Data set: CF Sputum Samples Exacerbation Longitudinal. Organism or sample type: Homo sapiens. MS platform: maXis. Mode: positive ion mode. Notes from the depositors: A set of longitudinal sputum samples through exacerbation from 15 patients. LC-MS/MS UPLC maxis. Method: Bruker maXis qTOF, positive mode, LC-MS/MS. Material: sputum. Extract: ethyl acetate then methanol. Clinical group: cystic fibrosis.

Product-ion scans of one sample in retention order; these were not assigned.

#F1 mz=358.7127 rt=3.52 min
173.1309	100
254.1620	57
237.1376	22
259.1577	19
116.0709	17
338.9209	15
199.7818	15
340.9362	15
316.1863	15
184.9506	15
293.8647	14
260.1601	13
318.2315	13
240.8977	13
284.1413	13
128.1088	13
143.0949	13
301.9195	13
308.8963	13
149.0259	12
235.1286	12
254.2585	12
293.9090	12
299.9016	12
349.8648	12
250.9374	12
326.6582	12
258.1033	11
263.8841	11
303.8661	11
212.1536	11
320.8981	11
155.1146	11
159.0255	11
264.1525	11
268.0711	11

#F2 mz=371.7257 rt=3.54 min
211.1469	100
187.1101	58
183.1500	47
312.1592	31
310.2180	31
106.0511	19
215.1059	12
313.1628	9
184.1543	9
185.1649	9
311.2195	9
219.1367	8
127.0863	8
169.0997	7
198.1564	7
212.1487	7
282.2222	7
116.0712	7
120.0824	7
170.0835	7
354.8878	6
326.1800	6
213.1568	6
186.1651	6
180.9505	5
188.1084	5
228.0387	5
293.9500	5
306.8953	5
329.8890	5
336.8782	5
330.8476	5
335.1403	5
128.0724	4
285.7034	4
139.0388	4

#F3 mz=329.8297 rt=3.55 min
242.9252	100
120.0812	96
117.9975	90
278.9187	75
322.1523	75
248.1299	65
252.9222	65
186.9290	56
268.9125	56
296.8849	56
224.9328	53
288.1813	53
284.9067	52
323.1569	52
94.0779	52
193.9209	52
229.9994	52
290.8633	52
313.1359	52
317.1673	52
153.0666	51
280.9499	50
307.0347	50
118.9958	49
214.0507	49
257.0461	49
291.1043	49
324.1395	49
243.9126	48
267.0912	48

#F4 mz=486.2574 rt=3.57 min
327.6647	100
181.0590	51
143.1240	43
245.1323	32
120.0832	30
478.2645	29
294.8959	29
157.1363	28
428.8681	26
408.6672	26
126.0132	26
353.8631	25
378.1359	24
328.6648	24
465.1634	24
199.1100	24
371.3745	23
381.6620	23
421.6675	22
282.1524	22
301.6740	22
363.2313	22
181.1058	21
285.1554	21
314.6876	21
452.9090	21
185.0995	21
215.1420	21
394.8456	21
440.1916	21
443.0523	21
200.1448	21
472.2597	21
426.5201	20
434.2325	20
444.1044	20

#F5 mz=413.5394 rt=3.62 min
370.8871	100
127.0878	72
116.0711	60
384.1918	42
394.8614	38
226.1093	38
346.8472	36
301.1439	34
120.0802	34
401.6862	34
388.8574	33
358.8900	31
183.1514	29
362.1764	29
224.1127	27
353.9941	27
231.9715	27
258.8008	26
212.1362	25
245.7874	25
372.6829	25
372.8180	25
356.2556	24
393.1232	24
395.2018	24
320.8820	24
353.1693	24
259.1345	24
280.0938	24

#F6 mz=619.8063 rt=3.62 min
619.8044	100
132.1037	12
180.1002	12
166.0851	11
617.1380	10
571.2838	9
494.2604	9
551.5258	9
375.8985	8
563.7731	8
538.7060	8
380.9042	8
555.7825	8
605.7761	8
183.1443	7
279.1747	7
369.3713	7
568.3898	7
571.8065	7
240.1539	7
392.2170	7
355.2309	7
188.1063	7
541.8702	7
543.3195	7
428.2687	7
536.9798	7
213.1083	7
428.1781	7
466.1855	7
546.2384	7
285.1990	6
445.2711	6
506.5924	6
120.0773	6
228.1710	6

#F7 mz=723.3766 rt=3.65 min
213.1615	100
407.2314	79
644.0159	51
300.1935	42
185.1655	41
414.2411	29
583.3013	28
589.9418	25
229.1584	25
584.3358	25
303.1033	24
649.2070	23
711.3636	23
354.1963	23
423.6888	23
302.1754	23
553.7575	22
723.3874	22
600.3658	22
639.7700	22
700.3054	22
169.0624	21
561.7571	21
512.3063	21
554.3062	21
600.7852	21
491.2916	20
503.2250	20
619.8035	20
709.0966	20
299.0044	20
641.7994	20
654.3386	20
665.8895	20
590.4253	20
624.5775	20

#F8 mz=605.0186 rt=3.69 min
187.1467	100
602.8143	93
423.9059	70
502.0560	67
303.0929	63
431.2310	63
227.1710	62
433.8718	62
444.2638	62
605.0145	62
561.1677	61
214.0827	61
120.0985	60
365.2177	60
504.8872	60
535.2953	58
559.2034	56
215.1382	55
558.2670	55
596.3203	55
251.1517	54
432.8609	52
438.2521	52
492.2979	52
508.8077	52
603.3134	52
383.2266	51
411.2502	51
502.6091	51
520.0109	51
382.7125	50
407.2281	50
559.7401	50
594.8924	50
217.1101	49
273.1489	49

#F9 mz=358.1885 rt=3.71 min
336.6716	100
296.1521	70
277.1765	67
313.6731	67
260.9225	62
299.9066	62
277.1268	45
333.2012	42
296.1001	41
355.0246	41
314.6841	40
233.7938	39
269.9317	39
314.1759	39
296.6900	39
305.6760	38
173.1288	36
268.1200	36
327.6732	36
120.0828	35
294.1206	35
316.6855	35
296.9363	35
309.1482	35
342.6587	35
243.1331	34
304.9425	34
315.9811	34
330.9177	34
337.1739	34
338.8907	34
338.9155	34
185.0535	34
243.0524	34
348.1545	34
271.9179	33

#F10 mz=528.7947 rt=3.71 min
528.7959	100
201.1212	76
166.0879	57
485.7860	49
173.1308	45
213.1271	40
388.9084	39
415.3569	38
120.0869	38
428.7920	37
465.8333	36
107.9702	35
396.8333	35
407.7705	35
171.1389	35
441.8110	35
489.5287	35
437.3277	34
466.7615	33
469.1509	33
401.8643	32
102.0543	32
246.1526	32
431.2434	32
180.0120	31
374.8959	31
493.2079	30
201.0875	30
346.9228	30
145.0969	29
216.1172	29
312.9143	29
380.8887	29
398.3015	29
438.2521	29
464.5670	29

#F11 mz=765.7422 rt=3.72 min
201.1257	100
229.1523	40
625.2491	36
674.9175	35
471.2569	30
517.7351	28
227.0990	26
415.2573	26
312.1859	25
647.7626	25
656.3970	23
702.4031	23
560.3288	22
630.7102	22
583.3206	22
585.7245	22
614.5413	22
747.7507	22
302.1858	21
312.1367	21
555.7966	21
708.7256	21
746.7443	21
755.8651	21
126.0534	20
255.1479	20
655.2961	20
709.7326	20
721.9315	20
401.1983	20
578.6033	20
272.1729	19
657.3865	19
620.2132	19
639.7540	19
663.5548	19

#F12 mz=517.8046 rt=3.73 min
173.1299	100
201.0877	59
120.0816	50
136.0782	45
201.1261	33
202.1290	33
389.2328	32
219.0963	31
410.8911	28
515.2385	27
489.5375	25
418.2272	25
387.9474	24
397.8925	23
175.8864	23
330.3880	22
505.2585	22
395.7750	22
376.8551	22
334.1433	21
486.5785	21
157.1363	20
289.1111	20
489.2425	20
278.8755	19
389.8588	19
430.2934	19
205.1029	19
174.1327	19
292.7126	19
414.4893	19
417.2126	19
490.8021	18
437.0322	18
204.0690	18
215.1411	18

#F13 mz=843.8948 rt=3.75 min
843.8881	100
695.3740	94
435.2575	93
583.3051	93
592.7488	92
229.1580	90
386.7488	87
690.2404	83
433.2751	82
547.5742	82
786.4537	80
582.7565	79
244.1334	75
666.2643	75
764.6725	73
342.1794	72
638.1844	72
665.3093	70
720.7555	70
266.1163	69
776.7613	68
726.3820	66
742.6927	66
225.1627	65
230.1745	63
607.3102	63
758.3074	63
705.8463	62
719.3137	62
693.5855	61
702.7776	61
799.9113	61
840.3803	61
747.7126	58
660.2011	56
695.7781	56

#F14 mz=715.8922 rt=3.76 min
671.3598	100
263.1555	79
662.5452	72
472.2770	68
240.1292	67
174.1435	64
448.7298	64
544.2494	64
451.7915	63
685.9908	63
713.8689	63
572.1492	62
329.1412	61
347.1674	61
679.0237	61
696.9283	61
714.2997	61
219.1038	60
672.3709	60
517.2869	58
544.3190	58
652.9750	58
201.1343	57
616.3209	57
255.1383	56
611.3484	56
528.3172	55
533.8208	55
536.7585	55
574.2457	54
607.8523	54
132.1037	53
216.1435	53
562.2997	53
601.3591	52
602.3207	52

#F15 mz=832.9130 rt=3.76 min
229.1563	100
583.3190	91
747.0162	51
627.3360	50
715.8803	48
386.7254	47
801.7078	45
684.0167	44
769.6998	44
355.0771	43
405.2186	43
613.3726	42
442.2776	41
621.2545	41
612.8404	40
830.3544	40
177.0630	39
374.1949	39
667.3308	39
540.7265	39
457.7673	38
561.9506	38
720.5098	38
390.2243	38
357.2292	37
442.1841	37
429.2784	36
213.1083	36
213.1548	36
780.1874	35
499.2506	34
415.2474	34
558.3049	34
584.3141	34
710.9738	34
814.4482	34

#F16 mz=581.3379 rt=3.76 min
194.1011	100
491.7416	95
556.3175	84
473.2031	82
440.6928	81
358.1740	75
579.6235	75
538.9417	75
474.6805	73
127.0856	69
327.1440	68
445.2207	68
469.7675	68
556.2800	66
311.1600	65
120.0991	63
130.0485	63
132.0968	62
390.6765	62
436.1257	62
102.0543	59
448.7973	59
177.1027	58
316.1651	58
185.1645	57
287.1686	57
398.2181	57
510.2272	57
559.6647	57
152.0636	56
579.7816	56
469.2673	55
483.8430	55
505.2942	55
508.2332	55
527.7638	55

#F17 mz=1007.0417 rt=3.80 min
943.9948	100
244.1256	87
795.9255	58
833.6265	49
874.6584	41
670.8288	41
935.7792	41
608.2621	39
722.8569	39
833.1209	36
1003.4540	36
721.8628	35
316.1049	33
735.3995	32
944.9956	32
531.2810	31
728.4055	30
1004.3558	30
941.2421	30
827.8272	29
925.7609	28
979.3167	28
1004.3116	27
274.9247	26
944.3953	26
978.7251	24
814.6697	22
921.6841	22
986.5983	22
294.2708	21
984.9362	21
944.1262	19
861.4186	18
723.6544	17
858.4363	16
954.5751	16

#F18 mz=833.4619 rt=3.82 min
116.0713	100
341.1894	44
435.7766	39
117.0767	36
614.3303	34
828.1307	30
758.0992	27
226.1194	25
295.1899	25
438.2424	23
466.1978	23
729.4138	23
590.7784	22
271.0609	22
295.1660	21
514.7958	21
670.8906	21
736.5009	21
784.9141	21
710.4167	21
585.2960	20
687.3915	20
723.1191	20
227.1159	20
422.2399	20
323.1787	19
734.6981	19
795.1150	19
504.7933	19
736.2525	19
439.2377	19
687.7068	19
228.1409	18
533.7748	18
788.3916	18
786.4705	18

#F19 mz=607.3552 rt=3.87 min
227.1773	100
338.7203	50
199.1815	36
341.2634	32
215.1411	31
587.2861	31
595.2177	31
443.2911	29
605.6487	29
579.3360	28
587.3199	27
526.4661	27
571.7922	26
464.8759	26
289.6817	25
480.8009	25
570.9216	25
310.9108	25
217.0779	25
350.1902	25
372.7304	25
514.7597	25
435.7559	24
468.2445	24
439.5196	24
541.2496	24
118.0858	24
556.3128	24
200.2011	23
469.9315	23
330.1617	23
405.8759	23
512.7974	23
276.1899	22
370.2861	22
393.2140	22

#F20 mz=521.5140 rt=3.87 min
271.0638	100
442.4936	52
498.5017	52
507.5140	44
272.0654	34
433.4922	30
263.1475	29
451.4997	26
480.4851	26
410.1854	22
402.7425	22
398.4445	21
155.0898	20
279.1667	20
442.9925	19
426.8202	19
416.4040	19
269.1401	18
159.0958	18
245.1949	18
436.1631	17
197.1311	16
399.2712	16
514.0916	16
185.1130	16
227.1290	16
327.6913	16
418.4045	16
478.8740	16
133.0868	16
189.0848	16
409.8388	16
513.6585	16
173.1260	15
243.1238	15
337.7796	15

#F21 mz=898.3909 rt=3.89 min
898.3972	100
383.1837	35
680.0665	35
429.9095	33
470.2594	33
860.7120	33
697.7271	32
896.8491	32
279.1428	31
509.2567	31
752.8860	31
283.1425	31
503.4572	29
852.7605	29
516.3277	29
845.9512	29
670.8236	28
643.9995	28
801.7106	28
847.7292	28
204.0918	27
394.2091	27
792.3753	27
818.3605	27
891.7928	27
627.7947	26
430.1778	26
890.4146	26
745.4233	25
892.3159	25
225.1388	25
349.7048	25
505.2629	25
686.2358	25
697.2961	25
700.4002	25

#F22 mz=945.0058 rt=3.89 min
945.0189	100
107.9640	65
483.6985	50
436.4499	45
186.0755	43
608.1983	43
667.1946	43
910.0599	43
615.3112	43
228.1379	42
227.0930	41
516.3120	41
390.1614	39
824.8123	39
879.0843	39
138.0549	38
483.1866	38
244.1330	37
741.3645	37
744.8040	37
795.7963	37
294.0899	37
626.2996	37
430.2810	36
760.4957	36
896.8696	36
624.7692	34
831.3583	34
837.7054	34
846.6344	34
921.3156	34
689.8065	34
229.1611	33
858.2731	33
710.3319	32
806.3466	32

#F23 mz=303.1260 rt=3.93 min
303.1276	100
234.8662	53
193.9541	49
180.9103	48
239.8794	47
147.1152	46
213.9430	46
230.9300	46
242.9500	45
214.9193	45
231.9321	44
215.8861	43
102.9691	43
209.1495	42
282.9048	41
120.0620	41
221.0752	41
226.9047	41
260.9311	41
206.0869	40
250.9279	38
141.1517	38
162.0388	38
199.0370	38
228.9111	38
236.9172	38
247.8980	37
248.9457	37
185.8910	36
199.0623	36
237.1807	36
197.1072	35
178.0973	34
227.9215	34
266.9351	34
175.9656	34

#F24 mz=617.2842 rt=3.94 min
229.1568	100
120.0812	68
121.0863	42
558.2880	40
177.1035	37
213.1650	35
510.7039	33
457.2181	28
536.7756	28
327.6769	26
419.7734	25
200.1054	25
371.6584	25
466.7916	24
586.7847	24
562.0213	24
273.1851	24
304.1367	24
205.0996	23
489.7357	23
513.1354	23
337.1069	23
555.7744	23
300.1619	23
338.7093	23
541.2172	23
244.1290	22
351.2249	22
463.8637	22
486.8200	22
491.8652	22
549.7559	22
562.9417	22
573.7974	22
379.3599	22
458.7514	22

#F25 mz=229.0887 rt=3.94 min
165.0718	100
211.0803	90
191.9427	80
107.0489	80
108.0550	71
153.0707	55
155.0838	52
182.9434	48
115.0582	46
185.0562	45
133.1006	44
179.9699	43
163.9368	39
194.9918	39
152.9312	38
115.0390	37
136.9370	37
158.9653	37
226.0685	37
119.0892	36
176.9067	36
184.1125	36
178.9189	35
200.0801	35
194.9115	35
195.9162	35
181.0763	34
100.9575	33
129.0676	33
142.9830	33
173.9387	33
154.0778	33
161.9527	33
173.0631	33
176.9826	33
198.9472	33

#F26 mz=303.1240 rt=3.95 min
212.9190	100
177.9619	59
248.9708	54
239.9389	51
258.9096	51
241.8965	49
160.9917	48
209.8755	47
207.0394	46
171.9287	46
227.1110	46
231.9352	44
154.9882	44
174.9639	44
203.9363	44
145.0441	42
198.9163	42
227.8831	42
279.9067	42
260.9239	41
236.1795	41
245.8997	41
282.9148	41
179.0041	40
242.9128	40
263.9113	40
254.9375	39
234.9288	39
269.9219	39
170.9385	38
242.9345	38
264.9618	38
155.0378	37
206.9420	37
236.9019	37
238.9495	37

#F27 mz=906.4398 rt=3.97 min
234.1113	100
701.3564	55
699.3893	34
749.2045	31
692.3649	30
893.1009	30
792.9581	30
432.2441	29
229.1570	27
692.8991	26
239.0849	25
351.1950	25
147.0740	25
430.2454	25
477.7641	24
614.8325	24
308.1622	24
509.2747	24
830.4519	24
495.1723	23
437.2527	22
665.3708	22
784.4402	21
431.2525	21
859.9006	21
612.2247	20
495.2609	20
657.3559	20
703.3687	20
632.2856	20
850.7161	20
470.2810	19
583.3186	19
608.2523	19
517.2597	19
903.1507	19

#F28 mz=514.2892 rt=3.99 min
302.1677	100
312.1575	85
173.1287	61
254.1621	57
398.2560	53
225.1279	49
379.2342	49
358.7166	49
201.1257	48
428.2976	46
397.2537	45
419.9814	44
293.1555	43
388.3434	42
229.1219	41
398.1585	40
359.7086	40
399.2514	40
466.7185	40
389.1675	39
166.0919	39
340.9032	39
384.2090	38
120.0751	37
386.2637	37
437.4400	37
155.0849	36
258.1462	36
394.9009	36
136.0744	36
219.1471	36
389.9020	36
425.3208	36
437.2278	36
455.8829	35
511.8469	35

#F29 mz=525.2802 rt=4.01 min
525.2812	100
516.2780	32
496.2224	27
411.1816	25
462.1165	25
396.1160	24
496.4442	23
380.7333	22
385.8844	22
112.0805	22
371.4359	21
323.1641	21
388.9055	20
496.3244	20
465.4167	20
510.2767	20
440.7596	20
464.5584	20
121.0869	19
240.1724	19
359.8633	19
508.0044	19
523.3292	19
487.1021	18
370.8959	18
513.7894	18
172.0723	18
177.1027	18
319.0628	18
392.2989	17
442.1856	17
487.2460	17
498.1661	17
141.1021	17
370.8531	17
448.7340	17

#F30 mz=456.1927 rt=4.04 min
456.1878	100
350.1180	82
407.1719	76
377.6683	73
320.1611	64
374.8651	49
355.3847	47
329.8962	45
279.8901	43
406.6526	43
249.1090	41
382.6619	41
299.1696	40
384.6617	40
386.1464	40
380.8110	39
385.6557	39
338.8448	38
384.1583	38
388.8888	38
396.8412	38
403.8176	37
130.0644	36
330.3772	36
351.9601	36
446.2627	36
270.1966	35
338.6727	35
413.7968	35
261.1272	34
356.7141	34
392.2398	34
396.1675	34
340.9730	33
408.6592	33
433.2005	33
